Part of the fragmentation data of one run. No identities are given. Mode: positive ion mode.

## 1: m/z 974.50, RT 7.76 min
288.2098 590,
289.9268 821,
846.3517 643,
950.9692 948,
951.4850 457,
953.4201 607,
953.5640 531,
953.7341 607,
953.9730 762,
954.7642 459,
956.5229 684,
959.4503 500,
959.6965 576,
961.4253 457,
962.7745 458,
963.4236 577,
963.4764 999,
964.4710 534,
964.8306 763,
965.4501 576,
968.4398 462,
968.5169 459,
970.7313 463,
971.7938 613,
972.4695 463

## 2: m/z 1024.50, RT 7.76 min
289.9276 133,
1001.9758 84,
1002.9225 157,
1003.9482 365,
1004.4549 465,
1004.9586 379,
1005.4778 999,
1005.9824 902,
1006.4936 505,
1006.9802 264,
1007.0406 101,
1007.4417 130,
1007.4936 157,
1007.9480 84,
1008.7775 89,
1011.1237 124,
1012.9767 84,
1013.4688 107,
1013.9017 169,
1014.4847 79,
1015.1342 135,
1015.4050 124,
1015.4897 119,
1016.4559 271,
1016.9803 197,
1017.5002 123,
1017.9224 96,
1018.4901 101,
1019.3089 85,
1022.4364 170,
1022.9603 90

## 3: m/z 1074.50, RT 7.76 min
112.8955 289,
114.8895 182,
289.9319 485,
1035.9508 347,
1045.4403 218,
1051.0093 218,
1051.4717 262,
1052.5206 219,
1054.4617 242,
1055.4514 221,
1055.9030 397,
1056.1432 307,
1057.4460 572,
1059.4042 307,
1059.5145 397,
1060.0386 526,
1061.4828 395,
1061.9093 199,
1062.5206 263,
1062.9373 308,
1063.2977 199,
1063.5404 264,
1063.7385 308,
1066.0057 662,
1066.5323 999,
1067.0043 576,
1067.3802 176,
1067.5037 244,
1067.9709 176,
1068.4950 221,
1069.9933 220,
1071.1438 779,
1071.4998 220,
1071.9343 176,
1072.3884 266,
1072.6002 176

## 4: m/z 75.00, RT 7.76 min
53.0010 115,
53.0371 53,
55.0545 58,
58.0687 58,
59.0498 999,
60.0444 63,
60.0772 68,
61.0403 84,
69.0445 273,
70.0640 99,
72.0790 58

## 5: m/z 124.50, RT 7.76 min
55.0543 42,
58.0661 665,
59.0498 118,
59.0729 176,
65.0387 77,
67.0548 55,
69.0363 60,
70.0655 68,
72.0814 73,
73.0661 64,
77.0388 108,
79.0557 54,
84.0465 46,
86.0968 52,
93.0562 67,
104.1121 88,
106.0673 100,
107.0663 72,
114.0915 48,
115.0642 46,
116.0527 59,
118.0872 999,
119.0884 96,
121.0321 87

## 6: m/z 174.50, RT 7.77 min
59.0553 186,
70.0639 410,
73.0650 244,
77.0373 200,
79.0526 197,
84.0805 420,
84.9597 198,
91.0545 259,
93.0574 261,
103.0435 210,
105.0331 190,
105.0679 565,
107.0473 281,
107.0808 252,
116.0635 199,
118.0844 481,
119.0884 187,
120.0811 267,
121.0253 252,
130.0338 210,
130.0855 424,
133.0623 378,
135.0418 840,
136.0487 267,
143.1155 590,
145.0491 290,
149.0200 568,
156.0428 232,
157.0954 268,
162.1103 999,
163.0381 419,
168.0844 220,
169.0789 194,
170.0936 270,
171.1075 345,
171.1465 346

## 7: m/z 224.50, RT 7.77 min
55.0548 133,
69.0703 132,
77.0396 325,
79.0543 195,
91.0554 400,
93.0696 385,
103.0552 118,
105.0714 180,
115.0558 142,
117.0636 183,
118.0651 129,
121.0276 179,
121.0653 153,
128.0614 138,
129.0678 166,
133.1013 138,
134.0599 999,
135.0525 182,
145.1031 119,
146.0604 208,
149.0239 619,
149.0584 131,
151.0861 134,
159.0662 167,
161.0921 135,
165.0529 183,
173.0874 178,
177.0521 119,
178.1197 119,
188.0707 213,
203.0501 321,
205.1577 482,
213.1466 145,
217.1045 141,
219.1747 171,
220.1763 177

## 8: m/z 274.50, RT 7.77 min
104.1082 63,
121.0278 41,
125.0003 44,
149.0241 999,
150.0275 101,
205.0847 97,
258.1129 173,
270.2810 49

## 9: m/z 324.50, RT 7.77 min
59.0596 545,
89.0602 277,
96.9483 212,
98.9844 200,
114.0928 196,
114.8953 197,
117.0686 216,
144.1090 222,
149.0623 283,
151.1454 188,
167.0690 198,
175.0924 203,
181.0966 206,
189.1197 211,
195.1233 735,
197.9291 999,
213.9025 203,
265.0359 200,
265.0877 200,
269.0976 251,
277.1399 204,
283.2671 206,
289.9302 315,
300.0659 212,
301.1375 748,
302.1758 959,
303.1335 295,
304.1512 320,
305.1381 621,
311.2125 869,
313.1487 434,
317.1080 384,
317.1456 247,
319.1193 717,
321.1519 525,
321.8959 332

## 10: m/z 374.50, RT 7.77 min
112.8956 257,
129.0554 229,
133.0838 220,
147.0617 151,
149.0241 709,
167.0350 218,
191.0902 155,
199.9242 175,
203.0518 480,
205.0866 128,
253.1402 125,
266.9972 385,
267.9977 293,
268.9947 175,
281.0530 178,
285.0191 142,
311.2050 149,
341.0851 291,
347.1252 230,
351.1233 146,
351.9328 232,
354.1996 252,
355.0704 999,
357.0748 265,
358.0764 255,
363.1461 310,
364.1634 171,
364.2903 192,
365.1554 730,
367.0989 162,
367.1969 150,
371.1037 367,
371.2316 390,
371.3142 226,
372.1053 152,
372.2037 141

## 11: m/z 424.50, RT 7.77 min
89.0577 49,
112.8946 45,
133.0841 87,
147.0656 43,
177.1092 53,
221.0842 54,
255.0651 999,
256.0673 168,
257.0791 52,
281.0399 49,
289.9279 73,
295.1056 78,
296.1040 50,
371.2325 40,
409.1807 120,
410.1207 113,
411.1799 52,
415.2536 458,
416.2546 193

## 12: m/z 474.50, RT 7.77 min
147.0670 242,
207.0329 172,
221.0856 281,
222.0854 103,
223.0741 86,
277.0461 90,
281.0530 120,
285.0771 903,
286.0783 156,
295.1002 126,
341.0218 410,
342.0210 229,
343.0161 200,
369.1212 185,
397.1971 126,
429.0888 324,
430.0842 192,
431.0868 160,
432.0934 88,
443.2039 85,
445.1199 437,
446.1230 216,
447.1190 212,
451.1501 110,
453.0788 133,
453.2070 999,
454.2073 264,
455.2260 296,
460.2383 232,
461.0961 141,
461.1454 103,
462.1325 132,
462.2599 91,
465.1984 154,
467.1792 246,
469.0580 104

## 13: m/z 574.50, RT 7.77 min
86.0966 148,
89.0611 69,
112.8951 127,
114.8914 99,
120.0796 138,
133.0865 152,
208.0343 86,
217.0840 215,
221.0786 118,
222.0847 148,
229.1467 80,
230.0968 80,
233.1685 121,
257.9688 96,
261.1591 64,
273.9599 120,
288.2023 191,
289.9409 248,
296.1091 295,
301.1358 68,
346.1528 147,
364.1517 417,
378.6912 77,
517.2218 90,
517.2628 120,
521.0379 90,
533.3155 198,
551.2092 62,
552.2342 123,
553.2273 187,
555.3048 497,
558.3240 62,
560.3412 62,
564.3331 62,
571.2753 999,
572.2769 474

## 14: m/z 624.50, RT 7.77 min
112.8957 60,
147.0656 52,
221.0801 174,
267.0027 117,
268.9957 44,
281.0511 189,
288.2045 76,
289.9339 76,
295.0989 47,
318.1339 48,
355.0685 663,
356.0728 216,
357.0620 132,
358.0639 44,
371.1077 78,
400.9908 89,
415.0266 43,
416.0349 63,
447.0781 65,
447.8213 49,
517.2668 53,
537.2245 45,
588.3653 57,
604.3290 76,
608.2888 120,
608.7927 134,
610.1873 999,
611.1850 592,
611.2748 48,
612.1878 397,
613.1808 207,
614.1790 62,
616.2704 96,
616.7762 58,
617.2750 91,
619.2904 96

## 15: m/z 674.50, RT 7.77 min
288.2011 574,
429.0872 191,
457.2363 152,
460.2552 211,
517.2769 999,
518.2740 294,
588.3087 904,
589.3107 261,
656.9996 212,
657.3257 262,
658.4080 188,
664.3236 258,
664.6601 248,
669.9752 149,
670.6658 299,
671.0005 279,
671.3334 205

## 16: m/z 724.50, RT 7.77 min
86.0968 138,
112.8948 204,
175.1167 127,
244.1565 134,
288.2031 576,
289.9262 319,
588.2998 186,
588.3456 140,
590.3055 139,
699.9107 176,
700.8451 126,
701.2988 291,
702.3563 177,
703.3035 153,
705.9688 126,
708.3497 127,
708.9120 179,
709.3309 999,
709.8190 410,
710.3295 153,
710.8259 203,
713.8376 230,
714.3656 346,
715.0675 154,
717.3423 720,
717.8247 515,
718.3315 398,
719.2536 179,
719.9052 128,
720.3190 154,
720.3796 153

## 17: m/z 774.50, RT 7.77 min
281.0497 312,
289.9313 840,
742.3535 302,
751.3815 534,
752.3912 304,
752.8833 355,
754.1470 307,
756.0485 356,
756.7982 305,
757.3344 407,
758.2117 999,
758.7308 436,
759.2237 950,
760.1000 255,
760.2303 847,
760.3726 667,
760.8556 385,
761.2516 308,
763.0269 408,
763.2999 409,
763.8397 487,
766.7255 643,
767.3669 461,
768.3395 359,
768.8393 336,
769.0053 359,
769.3392 411,
770.0036 461,
770.3325 929,
770.6879 388,
771.3741 257,
771.6641 543

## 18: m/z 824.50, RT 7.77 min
112.8952 270,
289.9305 507,
291.9227 269,
698.3318 277,
800.8477 297,
802.3986 541,
802.6161 446,
802.8368 373,
803.3183 347,
803.7593 295,
805.7169 298,
807.4468 493,
809.2955 346,
810.4120 424,
811.4145 693,
811.6776 349,
812.8371 347,
813.3525 347,
814.4283 273,
814.6821 300,
815.1423 523,
815.4065 999,
816.0935 450,
816.9014 348,
817.6192 497,
819.0771 301,
820.3308 599,
820.4119 398,
820.6749 350,
821.0147 500

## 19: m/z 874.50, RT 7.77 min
289.9276 999,
644.4246 428,
851.3850 413,
851.9196 386,
852.5008 766,
853.4563 657,
853.9157 438,
854.4254 329,
856.1125 494,
856.9487 249,
857.3939 329,
858.4404 549,
858.9266 330,
859.3840 330,
860.4691 385,
861.1516 304,
861.4238 248,
862.4136 748,
863.3975 330,
863.6779 606,
863.9253 330,
864.4280 278,
865.1370 250,
865.3744 277,
865.6301 496,
865.9251 276,
866.2950 276,
866.4290 386,
870.3898 553

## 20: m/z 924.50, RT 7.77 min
289.9303 786,
901.2944 570,
901.4174 414,
902.1138 469,
904.0608 415,
905.3138 519,
905.4583 519,
909.0399 468,
909.3848 364,
910.1174 780,
910.3859 471,
910.4625 416,
910.6628 416,
910.9030 419,
911.3528 364,
912.1987 892,
912.7122 656,
913.7718 368,
914.4697 394,
914.9551 417,
915.4814 551,
916.0319 418,
916.4253 813,
918.4558 449,
922.2197 999,
922.4560 607

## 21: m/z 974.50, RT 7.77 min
289.9294 680,
951.4632 392,
955.4847 888,
957.4122 416,
962.0253 394,
964.0925 474,
964.4952 684,
964.8098 575,
965.1659 497,
965.5009 576,
965.8740 366,
966.4704 579,
967.4644 523,
968.4259 579,
969.4948 367,
970.4655 681,
971.9512 999

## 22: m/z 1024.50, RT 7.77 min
289.9264 88,
1002.9185 96,
1003.2627 130,
1003.5112 159,
1003.9703 183,
1004.4703 250,
1004.9614 186,
1005.4928 800,
1005.8481 61,
1005.9902 999,
1006.4947 553,
1006.9773 254,
1007.4829 123,
1008.7371 74,
1008.9965 164,
1010.7700 120,
1014.7236 78,
1014.9513 217,
1015.4221 101,
1015.9560 135,
1016.0342 71,
1016.4911 135,
1016.9781 135,
1017.9827 116,
1018.4658 142,
1020.1798 113,
1022.4977 93,
1022.9653 90

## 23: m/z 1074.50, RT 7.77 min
289.9342 404,
984.9813 304,
1052.5000 361,
1052.8081 248,
1053.1189 541,
1054.4073 404,
1054.7694 628,
1054.9595 407,
1055.4403 270,
1056.4146 272,
1056.5287 340,
1056.7607 340,
1057.3965 315,
1057.9379 450,
1058.9629 450,
1061.1213 362,
1061.9917 315,
1062.4630 225,
1063.4939 883,
1064.0563 316,
1064.5419 453,
1065.4340 272,
1065.9948 706,
1066.5161 797,
1067.0243 475,
1067.5049 387,
1068.5381 615,
1069.4666 318,
1069.9972 273,
1071.5198 364,
1071.9415 999,
1072.5548 457,
1072.9240 408,
1074.4973 227

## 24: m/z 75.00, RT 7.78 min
53.0036 114,
54.0038 43,
59.0506 999,
60.0459 92,
60.0800 78,
61.0390 151,
69.0449 119,
73.0653 54

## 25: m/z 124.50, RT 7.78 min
55.0541 45,
56.0489 50,
58.0652 513,
59.0482 230,
59.0714 141,
60.0798 43,
65.0391 73,
69.0690 44,
70.0638 63,
71.0581 51,
72.0792 185,
73.0648 92,
77.0387 68,
79.0526 64,
83.0826 52,
90.0531 52,
91.0531 69,
104.1062 58,
106.0618 45,
107.0652 43,
109.0652 54,
114.0889 49,
116.0677 61,
117.0572 51,
118.0853 999,
119.0880 59,
120.0798 45,
121.0264 107

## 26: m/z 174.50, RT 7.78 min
58.0643 218,
59.0486 258,
70.0643 585,
73.0622 210,
77.0379 274,
79.0523 262,
83.0523 209,
84.0805 596,
84.9600 358,
91.0508 250,
92.0529 236,
93.0649 246,
105.0690 260,
107.0471 271,
116.0650 335,
118.0841 499,
120.0789 539,
127.0408 239,
130.0857 767,
131.0676 300,
133.0641 359,
135.0423 753,
135.1009 457,
143.1183 324,
147.0556 278,
149.0216 999,
152.0726 212,
153.0938 232,
156.0405 306,
158.0922 247,
162.1105 919,
163.0366 419,
163.1190 251,
165.0596 283,
167.0749 232,
171.1043 322

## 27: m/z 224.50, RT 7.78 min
77.0386 151,
79.0544 86,
91.0549 167,
93.0702 157,
115.0575 100,
118.0638 152,
119.0482 92,
121.0302 89,
129.0671 163,
134.0616 999,
135.0566 161,
143.0809 112,
145.1031 102,
147.0546 86,
149.0239 616,
155.0686 97,
156.0875 93,
159.0657 225,
161.0996 111,
163.0806 92,
165.0537 256,
167.1058 88,
173.0877 135,
177.1351 91,
200.1314 87,
200.1856 89,
201.1278 89,
203.0558 392,
203.1397 89,
205.1566 434,
206.1622 120,
214.0874 156,
217.1041 151,
219.1796 125,
220.1823 300,
222.1166 93

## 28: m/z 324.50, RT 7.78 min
98.9838 275,
112.8966 358,
114.8932 233,
133.0843 377,
149.0224 216,
163.0961 342,
173.1284 439,
177.1075 473,
197.9316 403,
221.0259 233,
257.1292 190,
265.1437 321,
273.9583 423,
277.9104 262,
280.0958 296,
283.1785 333,
287.1173 233,
289.1346 252,
301.1521 926,
302.2116 393,
303.1367 999,
304.1544 206,
304.1839 207,
305.1538 570,
307.1475 206,
307.2416 260,
309.2589 207,
310.1197 346,
311.2035 522,
312.1841 262,
313.1122 210,
315.1525 279,
317.1222 264,
318.1068 315,
319.1196 281,
321.1336 709

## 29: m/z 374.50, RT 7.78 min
73.0443 205,
112.8942 280,
129.0544 176,
133.0834 159,
145.0637 151,
147.0624 307,
149.0214 999,
150.0233 154,
153.0115 156,
197.1164 144,
199.9259 325,
203.0543 335,
207.0297 198,
266.9977 656,
281.0480 210,
287.1219 204,
289.9266 166,
309.1704 160,
339.1818 190,
351.1337 448,
351.9335 226,
355.0695 913,
355.1138 163,
355.1665 205,
355.2030 205,
356.0689 291,
357.0696 302,
357.1933 172,
360.1459 174,
363.1376 250,
365.1630 810,
371.0974 707,
371.2243 310,
371.3164 154,
372.0968 276,
372.2354 177

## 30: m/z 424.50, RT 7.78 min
89.0574 87,
112.8944 48,
133.0842 130,
147.0666 58,
177.1125 43,
185.1146 107,
191.0852 41,
207.0305 65,
221.0831 56,
223.0834 62,
239.1454 47,
255.0643 999,
256.0654 214,
279.1391 57,
341.0203 60,
371.2334 41,
409.1792 106,
410.1175 106,
415.2512 242,
416.2464 69,
421.1449 82,
422.1835 51

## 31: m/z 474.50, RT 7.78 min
73.0452 184,
103.0375 79,
112.8938 78,
147.0616 183,
207.0288 194,
221.0825 327,
222.0835 71,
281.0511 160,
285.0758 794,
286.0785 213,
289.9306 81,
295.0987 164,
324.9855 118,
341.0182 684,
342.0181 200,
343.0135 133,
369.1198 191,
429.0865 276,
430.0737 86,
431.0780 78,
432.0815 103,
445.1184 284,
446.1227 97,
451.2097 97,
452.1896 103,
453.0630 131,
453.2050 999,
454.2122 197,
455.2219 169,
456.2249 76,
459.1759 68,
460.2426 162,
461.1183 115,
465.1947 180,
467.1855 324,
469.1959 81

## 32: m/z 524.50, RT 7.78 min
112.8975 103,
133.0863 143,
147.0659 150,
207.0344 76,
221.0851 250,
223.0640 78,
273.9551 92,
281.0513 999,
282.0548 259,
283.0514 155,
284.0500 111,
289.9341 112,
299.0653 141,
326.9666 138,
327.9770 76,
341.0197 96,
369.1353 120,
415.0379 263,
417.0393 128,
499.2732 840,
500.2740 141,
503.1072 301,
504.1194 159,
505.1248 94,
506.3290 141,
511.2655 95,
513.2405 297,
514.2394 95,
516.3000 791,
517.2885 125,
518.3026 161,
519.1450 347,
520.1486 114,
521.1253 313,
521.2613 788,
522.2541 168

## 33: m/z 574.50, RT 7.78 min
112.8949 84,
189.0916 67,
217.0847 206,
218.0818 62,
221.0868 108,
222.0823 86,
233.0776 74,
273.9564 60,
288.2075 196,
289.9306 160,
295.1017 83,
364.1550 284,
390.1931 72,
461.2481 65,
477.2301 198,
517.2803 284,
533.3225 252,
534.3220 70,
550.3481 298,
551.2154 285,
551.3478 113,
553.2156 192,
554.7794 128,
555.2958 350,
556.2822 86,
556.3069 71,
557.0809 85,
557.2676 379,
559.2310 93,
560.3348 71,
565.1627 87,
571.2802 999,
572.2736 290

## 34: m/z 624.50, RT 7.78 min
221.0821 148,
266.9944 90,
268.9924 40,
281.0482 85,
283.0521 42,
288.2086 54,
289.9257 75,
355.0671 594,
356.0678 167,
357.0640 83,
358.0639 62,
369.1267 69,
400.9773 49,
447.0961 40,
608.2850 98,
610.1809 999,
611.1867 328,
612.1780 412,
613.1895 133,
614.1934 51,
614.2150 51,
616.2699 44,
617.2286 61,
619.3003 68,
619.7748 41,
622.3580 41

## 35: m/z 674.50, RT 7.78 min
288.2008 999,
289.2019 193,
429.0834 238,
460.2529 256,
517.2731 800,
518.2784 299,
588.3069 782,
589.3072 353,
656.9897 460,
657.3159 570,
657.6630 234,
657.8885 335,
661.3107 216,
664.3155 254,
669.9746 248,
670.6613 616,
670.9925 540,
671.3262 315,
671.6467 285

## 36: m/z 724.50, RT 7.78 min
288.2022 293,
289.9288 227,
517.2668 200,
639.2952 123,
695.8243 215,
702.5911 129,
703.3013 206,
703.9617 267,
705.2980 208,
706.3075 172,
707.3121 164,
708.9262 441,
709.3317 999,
709.8255 754,
710.3248 546,
710.6371 172,
710.9563 165,
711.3463 243,
711.6357 241,
712.2191 172,
713.8390 252,
714.3538 330,
717.3193 917,
717.8206 576,
718.3169 522,
718.8112 234,
719.3492 148,
720.3271 261,
720.8173 174

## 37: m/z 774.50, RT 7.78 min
289.9278 682,
291.9301 287,
341.0193 203,
539.2925 180,
580.2892 247,
658.3298 296,
733.3414 245,
750.8911 281,
754.1213 195,
754.3700 320,
756.8684 282,
757.4008 353,
758.2237 892,
759.2432 999,
759.3344 248,
760.2328 606,
760.3567 784,
761.2303 587,
761.3552 445,
761.6664 248,
761.8418 213,
762.3241 354,
762.4071 285,
764.4869 213,
765.0922 249,
766.7745 284,
767.3516 320,
768.3318 215,
768.4239 269,
768.8660 320,
769.3010 285,
769.3903 214,
770.3459 376,
770.8961 233,
771.3701 466

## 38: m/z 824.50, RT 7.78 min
112.8972 283,
289.9287 999,
355.0765 299,
758.3922 388,
802.3979 703,
802.6255 300,
803.4291 552,
808.4042 326,
809.8287 501,
810.0778 379,
810.3834 401,
811.2148 529,
813.4254 352,
815.7860 305,
816.3545 453,
817.9306 302,
819.3521 706,
820.1646 404,
820.4163 304,
820.6995 382,
821.0272 556,
822.4283 306

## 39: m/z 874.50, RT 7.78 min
273.9573 297,
289.9279 999,
291.9294 430,
497.7562 212,
750.7772 260,
828.9002 273,
843.4160 313,
850.9186 346,
852.4108 803,
853.1611 278,
854.4238 278,
855.4042 278,
856.6791 278,
856.9520 278,
857.4432 278,
858.8712 278,
859.1030 696,
859.4094 279,
860.4920 279,
860.7235 316,
863.1062 349,
864.4265 768,
865.6139 280,
866.2289 280,
867.1935 280,
869.1011 560,
869.3323 280,
870.7736 280

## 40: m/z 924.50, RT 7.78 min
112.8950 310,
289.9309 683,
898.5172 212,
901.9352 421,
903.4382 353,
904.4438 422,
905.0424 235,
905.4588 375,
905.5735 281,
906.2324 213,
907.2466 517,
908.4337 282,
911.4666 356,
911.8759 424,
912.1342 235,
912.2406 471,
912.4786 999,
912.7440 236,
912.8124 283,
914.0630 330,
914.4974 214,
914.9966 307,
917.4581 378,
917.9239 450,
918.1321 428,
918.8298 378,
918.9711 236,
920.9341 666,
922.1322 215,
922.2005 214

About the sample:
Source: Homo sapiens
MS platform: TripleTOF 5600+
Sample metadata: method: SWATH positive mode; clinical group: NASH without carcinoma; material: serum
Title: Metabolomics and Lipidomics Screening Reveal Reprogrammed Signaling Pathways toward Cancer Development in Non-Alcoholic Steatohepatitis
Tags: NASH, HCC, Cancer, Metabolomics
MassIVE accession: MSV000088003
